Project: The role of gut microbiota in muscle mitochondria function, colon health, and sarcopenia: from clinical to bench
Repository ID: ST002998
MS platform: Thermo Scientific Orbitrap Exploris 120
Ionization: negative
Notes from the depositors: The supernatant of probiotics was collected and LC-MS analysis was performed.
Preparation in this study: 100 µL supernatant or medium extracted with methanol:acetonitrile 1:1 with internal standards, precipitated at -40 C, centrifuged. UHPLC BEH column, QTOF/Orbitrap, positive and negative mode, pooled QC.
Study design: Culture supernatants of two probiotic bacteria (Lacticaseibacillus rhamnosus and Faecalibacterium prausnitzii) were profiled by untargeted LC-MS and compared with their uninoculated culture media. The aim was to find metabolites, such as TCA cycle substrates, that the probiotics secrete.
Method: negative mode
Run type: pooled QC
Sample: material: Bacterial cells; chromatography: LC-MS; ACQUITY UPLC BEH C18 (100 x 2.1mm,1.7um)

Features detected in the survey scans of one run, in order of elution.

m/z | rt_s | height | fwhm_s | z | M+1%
658.3 | 239 | 2.6e5 | 7 | - | -
350.7 | 239 | 2.3e5 | 4 | - | -
366.1 | 239 | 2.1e5 | 5 | - | -
441.7 | 239 | 2.0e5 | 3 | - | -
633.3 | 239 | 1.7e5 | 3 | - | -
149.0 | 239 | 1.6e5 | 3 | - | -
97.0 | 239 | 1.4e5 | 3 | - | -
349.1 | 239 | 1.0e5 | 9 | - | -
551.2 | 239 | 8.1e4 | 6 | - | -
95.0 | 239 | 8.0e4 | 13 | - | -
629.3 | 240 | 1.4e6 | 3 | 1 | 29
293.6 | 240 | 6.9e5 | 3 | - | -
372.1 | 240 | 6.4e5 | 3 | - | -
283.1 | 240 | 4.8e5 | 4 | - | -
185.1 | 240 | 4.6e5 | 4 | - | -
521.2 | 240 | 3.8e5 | 5 | - | -
297.1 | 240 | 3.6e5 | 3 | - | -
314.1 | 240 | 3.2e5 | 3 | - | -
485.2 | 240 | 2.7e5 | 6 | - | -
329.1 | 240 | 2.6e5 | 4 | - | -
295.1 | 240 | 2.6e5 | 3 | - | -
294.1 | 240 | 2.1e5 | 3 | - | -
296.0 | 240 | 1.7e5 | 3 | - | -
427.6 | 240 | 1.4e5 | 5 | - | -
458.2 | 240 | 1.2e5 | 4 | - | -
851.4 | 240 | 1.2e5 | 3 | - | -
548.2 | 240 | 9.5e4 | 5 | - | -
622.3 | 240 | 8.6e4 | 5 | - | -
682.3 | 240 | 7.9e4 | 7 | - | -
290.1 | 240 | 1.2e6 | 3 | - | -
193.0 | 240 | 1.1e6 | 9 | - | -
262.1 | 240 | 3.3e5 | 6 | - | -
620.2 | 240 | 1.9e5 | 4 | - | -
299.1 | 240 | 1.8e5 | 3 | - | -
210.1 | 240 | 1.6e5 | 3 | - | -
557.7 | 240 | 1.3e5 | 3 | - | -
510.6 | 240 | 1.1e5 | 5 | - | -
190.0 | 241 | 2.5e6 | 11 | - | -
332.1 | 241 | 2.1e6 | 5 | 1 | 14
704.3 | 241 | 1.5e6 | 3 | 1 | 37
